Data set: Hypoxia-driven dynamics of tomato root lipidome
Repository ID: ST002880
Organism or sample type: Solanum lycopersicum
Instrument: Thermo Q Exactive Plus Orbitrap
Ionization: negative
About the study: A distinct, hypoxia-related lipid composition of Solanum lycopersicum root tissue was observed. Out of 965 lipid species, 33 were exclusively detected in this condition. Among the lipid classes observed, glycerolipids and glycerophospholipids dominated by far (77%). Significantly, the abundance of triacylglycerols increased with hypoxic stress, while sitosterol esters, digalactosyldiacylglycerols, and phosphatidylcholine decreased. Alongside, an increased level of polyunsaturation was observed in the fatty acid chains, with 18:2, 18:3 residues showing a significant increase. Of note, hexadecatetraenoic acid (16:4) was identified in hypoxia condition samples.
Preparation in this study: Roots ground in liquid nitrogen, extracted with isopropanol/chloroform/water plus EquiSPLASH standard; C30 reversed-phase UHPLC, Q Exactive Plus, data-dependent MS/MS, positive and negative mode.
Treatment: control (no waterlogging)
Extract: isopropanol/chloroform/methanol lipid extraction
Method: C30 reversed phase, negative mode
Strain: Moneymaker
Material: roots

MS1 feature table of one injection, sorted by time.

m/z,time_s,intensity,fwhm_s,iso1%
113.0236,620,1.2e5,3,-
116.9195,622,3.1e5,3,-
526.4472,622,1.0e5,7,51
112.9807,622,1.0e5,4,-
219.1748,622,7.6e4,3,15
819.5000,622,6.9e4,4,43
794.4971,623,1.6e5,6,45
880.2137,625,1.2e5,9,-
146.9222,625,1.0e5,8,-
113.0234,626,1.0e5,3,-
933.5036,628,8.1e4,4,66
887.5134,628,4.1e5,5,50
112.9799,628,7.3e4,7,-
146.9223,629,1.0e5,4,-
710.4762,629,6.6e4,21,-
112.9807,629,6.4e4,3,-
841.5130,629,1.4e5,6,44
788.5355,630,6.5e4,16,-
787.5322,631,2.2e5,16,-
146.9223,631,1.1e5,8,-
113.0233,632,9.5e4,2,-
112.9807,632,6.4e4,2,-
786.5289,633,4.7e5,16,-
113.0235,635,6.6e4,4,-
933.5036,638,2.3e5,6,66
836.5159,638,8.1e4,6,56
983.5942,638,3.4e5,8,65
231.9312,638,1.4e5,21,-
239.0591,638,1.4e5,5,-
313.0782,638,6.6e4,6,-
113.9248,640,2.0e5,7,-
131.0336,640,8.1e4,22,-
113.0226,641,1.3e5,11,-
112.9797,641,1.1e5,4,-
158.9896,641,7.6e4,5,-
789.5145,641,7.0e4,4,51
113.9874,642,4.3e5,6,-
117.9349,642,3.4e5,8,-
798.5284,642,6.7e4,7,54
117.9176,642,1.7e5,6,-
112.9800,642,1.4e5,11,-
226.9779,643,2.3e5,6,-
142.9277,643,2.2e5,10,-
258.9005,643,2.0e5,14,-
100.9244,643,1.2e5,15,-
113.0239,643,1.1e5,3,-
113.9248,644,2.6e5,7,-
112.9805,644,1.1e5,3,-
112.9874,644,1.0e5,6,-
212.9101,645,4.8e5,16,-
113.9874,645,4.3e5,5,-
112.9447,645,1.2e5,5,-
710.4764,645,7.1e4,7,-
200.8580,645,7.0e4,10,-
813.5472,645,6.1e4,16,28
117.9349,645,3.5e5,19,-
101.9322,645,1.5e5,17,-
131.9143,645,1.0e5,27,-
782.4978,645,8.1e4,9,-
756.4818,645,3.2e5,10,42
113.0240,645,8.0e4,2,-
112.9455,646,1.2e5,8,-
112.9804,646,9.4e4,12,-
447.3476,647,1.2e5,7,31
134.8933,649,2.3e5,11,-
113.9247,649,2.1e5,3,-
136.8903,649,9.1e4,30,-
116.9195,649,5.1e5,3,-
134.8933,651,2.4e5,7,-
819.5017,651,1.3e5,6,47
740.5259,652,6.5e4,6,38
113.9874,653,3.0e5,16,-
158.9895,653,6.4e4,14,-
812.5449,654,1.2e5,17,-
791.5309,654,9.0e4,6,53
369.3372,656,1.7e5,11,-
112.9802,656,9.0e4,8,-
116.9195,657,4.2e5,4,-
113.9248,657,1.9e5,4,-
698.4765,658,2.8e5,16,45
146.9221,658,1.2e5,47,-
736.4230,658,6.6e4,6,-
117.9349,660,2.8e5,2,-
142.9277,661,1.6e5,7,-
113.0228,661,1.1e5,6,-
774.5289,663,2.7e5,9,-
158.9807,664,6.2e4,17,-
113.9248,665,2.5e5,7,-
769.5022,665,2.9e5,7,49
731.4868,665,1.4e5,9,-
130.9276,665,1.1e5,6,-
117.9349,666,4.4e5,7,-
843.4118,666,9.9e4,6,49
829.5109,666,6.7e4,7,74
158.9086,667,6.9e4,18,-
112.9802,667,1.0e5,13,-
158.9674,667,7.4e4,10,-
156.9799,668,5.0e5,29,-
113.9874,668,2.7e5,5,-
766.5024,668,2.4e5,6,52
